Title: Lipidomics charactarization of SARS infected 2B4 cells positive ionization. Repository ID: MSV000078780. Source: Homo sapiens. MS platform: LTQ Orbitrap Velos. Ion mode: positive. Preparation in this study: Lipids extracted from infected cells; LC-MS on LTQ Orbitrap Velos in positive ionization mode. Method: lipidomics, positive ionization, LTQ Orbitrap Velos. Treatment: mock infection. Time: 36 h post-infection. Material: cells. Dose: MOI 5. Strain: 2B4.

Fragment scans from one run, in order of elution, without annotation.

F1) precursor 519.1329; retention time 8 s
(107.9661, 100);
(138.0078, 24);
(139.8974, 22);
(158.9630, 51);
(162.1304, 25);
(164.9188, 50);
(266.2969, 23);
(266.3276, 22);
(301.1375, 27);
(322.2590, 27);
(324.8633, 22);
(325.1887, 24);
(490.0991, 29);
(491.0775, 48)

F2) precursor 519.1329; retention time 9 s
(281.0259, 20);
(382.9122, 36);
(404.9101, 23);
(433.7548, 48);
(455.7898, 26);
(456.9191, 18);
(459.3174, 23);
(460.4044, 17);
(475.1305, 23);
(483.1502, 19);
(501.0764, 100);
(502.0506, 50);
(503.0556, 31);
(507.5302, 34)

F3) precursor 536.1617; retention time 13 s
(149.0437, 42);
(167.0542, 15);
(221.0827, 9);
(223.0617, 9);
(239.0930, 5);
(281.0490, 64);
(299.0595, 100);
(341.0154, 8);
(344.9736, 25);
(359.0256, 15);
(415.0330, 33)

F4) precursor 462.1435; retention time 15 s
(267.2870, 4);
(420.9073, 4);
(444.0957, 29);
(445.0615, 100);
(445.6949, 8);
(452.8136, 8);
(462.1418, 16)

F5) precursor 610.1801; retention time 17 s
(91.0566, 4);
(149.0436, 14);
(167.0540, 5);
(221.0826, 27);
(239.0930, 14);
(281.0491, 13);
(285.0073, 37);
(299.0594, 20);
(344.9724, 6);
(355.0667, 100);
(400.9812, 9);
(415.0328, 9);
(418.9908, 6)

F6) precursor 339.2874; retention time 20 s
(227.2442, 8);
(247.2715, 9);
(261.0280, 7);
(265.2096, 16);
(269.1972, 8);
(279.1561, 17);
(293.1943, 7);
(296.1175, 7);
(303.2536, 28);
(304.3280, 21);
(311.0831, 8);
(321.2121, 100);
(322.2271, 75);
(323.1913, 8)

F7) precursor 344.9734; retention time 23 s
(213.1130, 5);
(231.1053, 5);
(233.1183, 10);
(241.2134, 4);
(283.2294, 4);
(301.1158, 6);
(309.1411, 8);
(313.1887, 4);
(326.2373, 18);
(327.1334, 100);
(328.2310, 11);
(328.9557, 14)

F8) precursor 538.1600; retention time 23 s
(149.0436, 70);
(167.0537, 18);
(281.0490, 63);
(282.0488, 23);
(283.0462, 69);
(299.0594, 86);
(300.0599, 42);
(301.0566, 100);
(346.9722, 43);
(361.0234, 21);
(417.0314, 60);
(460.9456, 19);
(521.9150, 35);
(522.9092, 21)

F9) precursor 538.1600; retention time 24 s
(281.0210, 8);
(281.9892, 5);
(282.9778, 10);
(433.2047, 5);
(476.2773, 5);
(494.2240, 7);
(505.1234, 28);
(519.2659, 15);
(520.2805, 55);
(521.1211, 100);
(521.8439, 9);
(527.9514, 5);
(528.9545, 9);
(529.8672, 9)

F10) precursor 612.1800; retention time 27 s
(355.0575, 24);
(356.0231, 19);
(357.0443, 43);
(568.3073, 21);
(576.3797, 12);
(577.2836, 14);
(589.9675, 11);
(593.3397, 35);
(594.3301, 100);
(595.2136, 40);
(600.0490, 11);
(602.1899, 24);
(603.0993, 32);
(603.7777, 10)

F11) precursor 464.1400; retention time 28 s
(111.0425, 30);
(114.0902, 29);
(174.0502, 31);
(184.0714, 34);
(208.7728, 29);
(258.2420, 27);
(264.9167, 29);
(295.3501, 28);
(343.7887, 31);
(404.9358, 71);
(425.4232, 27);
(428.2401, 34);
(435.2394, 27);
(446.2551, 100)

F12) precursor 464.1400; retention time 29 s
(404.2462, 8);
(418.2310, 5);
(420.1898, 14);
(428.2704, 12);
(429.2559, 24);
(436.1863, 6);
(442.3500, 5);
(445.3662, 12);
(446.2445, 100);
(447.2043, 34);
(452.9005, 16);
(455.0219, 26);
(455.8002, 13);
(458.3021, 10)

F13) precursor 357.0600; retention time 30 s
(213.1093, 5);
(227.1162, 5);
(254.1756, 6);
(267.0610, 5);
(297.1844, 8);
(300.1228, 5);
(311.1706, 7);
(313.1551, 10);
(321.1131, 14);
(329.1452, 9);
(338.3095, 12);
(339.1732, 100);
(340.1050, 19);
(348.3382, 12)

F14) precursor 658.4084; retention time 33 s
(597.3635, 6);
(605.4380, 9);
(614.4153, 17);
(615.3070, 9);
(622.4789, 9);
(623.4107, 24);
(638.0267, 6);
(639.1904, 11);
(640.4265, 78);
(641.3738, 70);
(642.0760, 16);
(645.7689, 14);
(649.1307, 14);
(650.0914, 100)

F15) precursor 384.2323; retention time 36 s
(322.1634, 6);
(324.1114, 9);
(325.1456, 4);
(338.1696, 6);
(340.1598, 11);
(341.0590, 5);
(348.2637, 9);
(349.2332, 9);
(356.1427, 11);
(365.2232, 16);
(366.1979, 100);
(367.1573, 46);
(374.8961, 4);
(375.8397, 8)

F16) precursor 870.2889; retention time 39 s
(685.4990, 13);
(810.6143, 10);
(826.5872, 8);
(834.6063, 25);
(835.4606, 12);
(850.6321, 10);
(851.5453, 27);
(852.5978, 100);
(853.5445, 9);
(858.0962, 12);
(859.0391, 9);
(859.9230, 21);
(861.9850, 9);
(862.9752, 16)

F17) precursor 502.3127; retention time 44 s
(361.2164, 58);
(415.1898, 37);
(442.2775, 9);
(456.0813, 7);
(458.2884, 10);
(459.1997, 8);
(466.2474, 8);
(467.2915, 7);
(480.1378, 6);
(484.2458, 99);
(485.2550, 100);
(486.1405, 7);
(493.1267, 18);
(493.9768, 27)

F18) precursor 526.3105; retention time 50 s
(341.2143, 25);
(385.2615, 10);
(421.1977, 5);
(507.4167, 10);
(508.3071, 100);
(509.3354, 29);
(517.3693, 17);
(518.3483, 6)

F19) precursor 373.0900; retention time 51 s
(187.1508, 4);
(227.2501, 5);
(254.2874, 5);
(283.1742, 10);
(313.2330, 7);
(329.1487, 4);
(345.2836, 5);
(355.2174, 39);
(356.1750, 11);
(357.0827, 100)

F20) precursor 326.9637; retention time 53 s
(95.0850, 3);
(98.9834, 66);
(133.0842, 3);
(174.9907, 16);
(233.0341, 5);
(285.0080, 3);
(326.9606, 100)

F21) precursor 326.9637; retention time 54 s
(132.9955, 6);
(174.8842, 10);
(239.0439, 5);
(250.9622, 100);
(253.1866, 5);
(267.2420, 7);
(308.2005, 9);
(309.1542, 29);
(310.1180, 6)

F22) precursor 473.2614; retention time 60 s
(413.1055, 16);
(416.2781, 7);
(417.2470, 13);
(429.2006, 20);
(430.1704, 6);
(431.1292, 27);
(437.3215, 9);
(438.2714, 9);
(443.3901, 7);
(445.2436, 9);
(455.2406, 100);
(456.2324, 27);
(464.1017, 20);
(465.1219, 15)

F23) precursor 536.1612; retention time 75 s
(149.0436, 44);
(167.0541, 14);
(221.0825, 11);
(223.0619, 9);
(239.0930, 6);
(281.0489, 67);
(299.0593, 100);
(341.0152, 8);
(344.9732, 25);
(359.0255, 16);
(415.0328, 35);
(520.9133, 10)

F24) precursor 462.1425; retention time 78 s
(267.2545, 4);
(342.1402, 4);
(403.1277, 6);
(417.2675, 4);
(418.2146, 6);
(426.9985, 6);
(443.4420, 5);
(444.1942, 31);
(445.0999, 100);
(446.2378, 4);
(453.0134, 10)

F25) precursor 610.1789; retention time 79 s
(149.0437, 13);
(167.0536, 4);
(184.0718, 4);
(221.0826, 26);
(239.0929, 14);
(281.0490, 12);
(285.0074, 35);
(299.0592, 19);
(344.9741, 5);
(355.0668, 100);
(400.9806, 9);
(415.0323, 7);
(418.9920, 7);
(425.3229, 5)

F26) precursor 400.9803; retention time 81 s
(201.0507, 11);
(299.1102, 25);
(300.1935, 23);
(301.1236, 18);
(311.2848, 11);
(357.1670, 19);
(365.2797, 12);
(378.9146, 15);
(382.2232, 14);
(383.2043, 100);
(384.1788, 20);
(385.9958, 27);
(392.0819, 10);
(392.7722, 19)

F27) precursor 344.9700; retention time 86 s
(226.1093, 4);
(233.0807, 7);
(313.2193, 4);
(326.3467, 16);
(327.1025, 100);
(327.9939, 9);
(328.8823, 11)

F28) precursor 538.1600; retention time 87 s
(281.0172, 8);
(283.0240, 10);
(339.3374, 5);
(433.2038, 7);
(505.0957, 36);
(519.5411, 8);
(520.3350, 24);
(521.1501, 100);
(521.9352, 4);
(538.1549, 7)

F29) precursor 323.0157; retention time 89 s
(98.9833, 2);
(175.0002, 1);
(251.0314, 3);
(295.0208, 4);
(296.0267, 1);
(304.0215, 11);
(305.0244, 5);
(305.1712, 1);
(323.0153, 100)

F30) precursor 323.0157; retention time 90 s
(181.1829, 6);
(209.0672, 8);
(210.8906, 14);
(213.1102, 7);
(235.2128, 6);
(263.0966, 9);
(267.1492, 8);
(277.2676, 7);
(279.0508, 11);
(287.9138, 16);
(295.1106, 11);
(304.2405, 22);
(305.1224, 100);
(306.0704, 24)
